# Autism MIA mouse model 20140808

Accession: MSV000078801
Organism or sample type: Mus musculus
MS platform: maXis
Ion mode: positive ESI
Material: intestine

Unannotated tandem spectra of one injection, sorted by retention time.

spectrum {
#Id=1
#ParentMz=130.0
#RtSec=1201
# m/z  RelativeIntensity
116.9  100.0
89.0  58.4
127.0  49.6
130.0  48.0
90.0  44.8
106.5  42.4
111.0  36.8
118.0  33.6
121.5  30.4
69.0  23.2
}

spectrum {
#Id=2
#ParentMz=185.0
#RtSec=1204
# m/z  RelativeIntensity
116.0  100.0
134.0  66.9
107.0  48.9
135.0  35.0
88.9  32.7
125.0  32.7
142.0  32.0
164.0  30.8
102.0  28.6
182.0  25.9
}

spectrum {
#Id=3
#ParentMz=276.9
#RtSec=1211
# m/z  RelativeIntensity
234.9  100.0
216.9  86.0
198.9  51.9
180.9  39.9
253.0  32.2
236.0  29.3
200.9  28.9
226.6  28.9
258.1  28.4
202.9  27.9
}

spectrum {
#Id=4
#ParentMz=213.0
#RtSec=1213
# m/z  RelativeIntensity
134.0  100.0
144.0  91.9
125.0  62.1
213.0  53.5
173.0  48.9
98.0  41.9
143.0  36.8
126.0  35.1
135.0  35.1
200.9  35.1
}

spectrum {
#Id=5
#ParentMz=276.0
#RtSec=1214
# m/z  RelativeIntensity
216.9  100.0
234.9  95.5
199.0  64.9
258.0  62.4
198.9  51.3
134.9  46.1
246.0  42.2
185.9  40.3
253.0  39.6
211.5  38.3
}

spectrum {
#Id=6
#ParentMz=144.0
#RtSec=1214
# m/z  RelativeIntensity
134.0  100.0
125.0  90.1
122.0  73.5
104.0  49.0
134.0  43.0
120.0  41.7
101.5  39.7
137.1  39.7
131.6  37.1
98.0  35.1
}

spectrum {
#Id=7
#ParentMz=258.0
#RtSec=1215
# m/z  RelativeIntensity
234.9  100.0
236.9  57.7
210.0  36.7
134.0  32.6
253.0  32.6
235.9  32.2
179.1  31.1
198.9  31.1
141.5  28.6
165.6  28.6
}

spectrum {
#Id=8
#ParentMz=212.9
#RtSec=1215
# m/z  RelativeIntensity
134.0  100.0
167.0  59.1
125.0  55.1
191.9  54.5
98.0  36.9
158.0  36.9
201.0  35.8
116.0  34.1
116.8  33.5
176.1  32.4
}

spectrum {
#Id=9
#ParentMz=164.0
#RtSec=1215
# m/z  RelativeIntensity
134.0  100.0
164.0  52.4
84.0  34.3
139.6  32.3
148.6  31.4
126.0  29.4
145.9  29.4
125.0  28.9
144.5  28.9
143.0  28.4
}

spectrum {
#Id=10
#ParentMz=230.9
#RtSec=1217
# m/z  RelativeIntensity
201.0  100.0
126.0  57.0
173.9  57.0
195.6  54.4
230.9  54.4
194.0  52.6
209.0  52.6
146.9  50.0
193.1  49.1
191.0  48.2
}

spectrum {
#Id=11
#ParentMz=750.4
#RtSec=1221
# m/z  RelativeIntensity
750.4  100.0
237.5  49.6
552.4  45.0
750.5  42.7
555.1  40.5
547.8  38.9
672.3  36.6
494.3  34.4
571.2  32.1
509.8  31.3
}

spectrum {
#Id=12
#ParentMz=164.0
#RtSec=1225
# m/z  RelativeIntensity
134.0  100.0
143.0  64.4
125.0  55.2
130.5  52.1
122.5  36.8
134.5  36.8
116.0  33.7
110.0  31.3
121.5  31.3
125.5  31.3
}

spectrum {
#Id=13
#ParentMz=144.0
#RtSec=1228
# m/z  RelativeIntensity
134.0  100.0
98.0  69.6
125.0  62.6
106.0  57.6
139.6  57.0
104.0  55.7
107.0  41.1
134.5  40.5
135.0  37.4
144.0  34.8
}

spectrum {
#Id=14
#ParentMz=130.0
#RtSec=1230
# m/z  RelativeIntensity
116.9  100.0
93.0  42.7
115.5  39.9
89.0  39.2
106.5  36.4
93.2  33.6
116.5  29.4
110.0  23.1
81.9  22.4
}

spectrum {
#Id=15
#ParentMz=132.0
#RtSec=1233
# m/z  RelativeIntensity
116.0  100.0
74.5  71.4
117.0  70.2
120.0  51.2
61.6  47.6
114.0  46.4
132.0  45.2
125.0  41.7
116.9  19.0
125.1  16.7
}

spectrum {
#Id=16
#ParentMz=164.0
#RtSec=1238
# m/z  RelativeIntensity
134.0  100.0
137.1  85.1
139.6  82.7
148.6  72.7
125.0  57.0
102.0  50.4
98.0  49.6
137.6  49.6
116.5  47.1
140.1  47.1
}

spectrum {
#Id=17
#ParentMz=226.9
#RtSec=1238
# m/z  RelativeIntensity
185.0  100.0
167.0  45.3
174.9  42.7
157.1  38.7
111.1  37.3
201.9  37.3
187.0  36.7
188.0  35.3
101.4  34.0
172.5  34.0
}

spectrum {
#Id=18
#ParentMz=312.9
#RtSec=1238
# m/z  RelativeIntensity
276.9  100.0
294.9  60.6
292.5  29.8
309.9  28.9
222.9  28.4
285.2  28.4
262.9  27.9
197.5  27.4
268.9  27.4
263.5  26.4
}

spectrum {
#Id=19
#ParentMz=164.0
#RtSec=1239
# m/z  RelativeIntensity
134.0  100.0
128.1  75.1
139.6  56.6
155.0  54.3
125.0  48.6
149.6  38.2
140.6  36.4
143.0  35.8
116.0  34.7
92.0  33.0
}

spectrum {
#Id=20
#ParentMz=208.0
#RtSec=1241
# m/z  RelativeIntensity
157.0  100.0
182.5  59.3
183.6  56.5
190.7  56.5
174.6  55.6
185.0  55.6
122.5  49.1
179.5  47.2
162.9  46.3
180.0  46.3
}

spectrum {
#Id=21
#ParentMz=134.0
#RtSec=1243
# m/z  RelativeIntensity
89.0  100.0
116.9  68.4
96.8  60.5
125.0  50.0
134.0  50.0
98.5  48.2
81.6  47.4
116.0  43.8
107.0  40.4
124.9  40.4
}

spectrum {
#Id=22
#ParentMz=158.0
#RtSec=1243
# m/z  RelativeIntensity
134.0  100.0
143.0  95.8
107.0  62.1
125.0  56.8
117.0  49.0
126.0  47.9
88.5  31.6
91.7  31.6
129.0  30.5
145.0  30.5
}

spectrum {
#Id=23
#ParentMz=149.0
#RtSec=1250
# m/z  RelativeIntensity
124.0  100.0
106.0  53.6
108.0  46.4
116.0  38.4
139.6  38.4
146.1  37.0
134.0  36.2
88.7  33.3
110.5  33.3
132.0  32.6
}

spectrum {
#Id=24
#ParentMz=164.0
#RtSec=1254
# m/z  RelativeIntensity
134.0  100.0
98.0  84.7
148.6  78.8
125.0  74.5
116.0  71.5
140.1  69.3
143.0  48.2
145.5  45.3
147.0  45.3
149.1  45.3
}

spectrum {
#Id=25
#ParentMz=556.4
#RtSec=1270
# m/z  RelativeIntensity
513.1  100.0
303.2  75.0
481.8  73.6
502.3  73.6
397.3  72.2
296.5  70.8
481.3  68.1
299.1  66.7
452.5  66.7
498.8  65.3
}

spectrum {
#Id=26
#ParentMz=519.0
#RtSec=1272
# m/z  RelativeIntensity
498.5  100.0
519.3  50.8
432.1  46.6
351.7  45.8
345.6  44.9
439.2  44.9
327.9  43.2
503.0  43.2
299.1  42.4
351.9  42.4
}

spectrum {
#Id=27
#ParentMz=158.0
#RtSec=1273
# m/z  RelativeIntensity
134.0  100.0
116.0  70.7
125.0  61.9
143.0  59.7
56.5  36.5
116.9  33.2
127.0  33.2
99.0  32.1
126.0  32.1
98.0  31.5
}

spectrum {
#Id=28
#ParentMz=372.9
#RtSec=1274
# m/z  RelativeIntensity
354.9  100.0
248.9  57.8
225.9  52.3
294.9  50.4
162.9  48.6
255.0  48.6
275.8  48.6
324.3  48.6
339.9  48.6
341.4  48.6
}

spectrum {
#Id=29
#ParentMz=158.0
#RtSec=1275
# m/z  RelativeIntensity
134.0  100.0
116.0  68.1
143.0  68.1
98.0  46.4
153.0  43.5
117.0  42.0
107.0  39.8
125.0  39.8
107.0  37.7
143.5  34.8
}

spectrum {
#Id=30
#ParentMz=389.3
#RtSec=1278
# m/z  RelativeIntensity
368.9  100.0
308.0  64.0
291.9  60.5
346.5  54.4
359.5  54.4
363.5  53.5
50.2  50.9
265.6  49.1
387.5  49.1
355.4  48.2
}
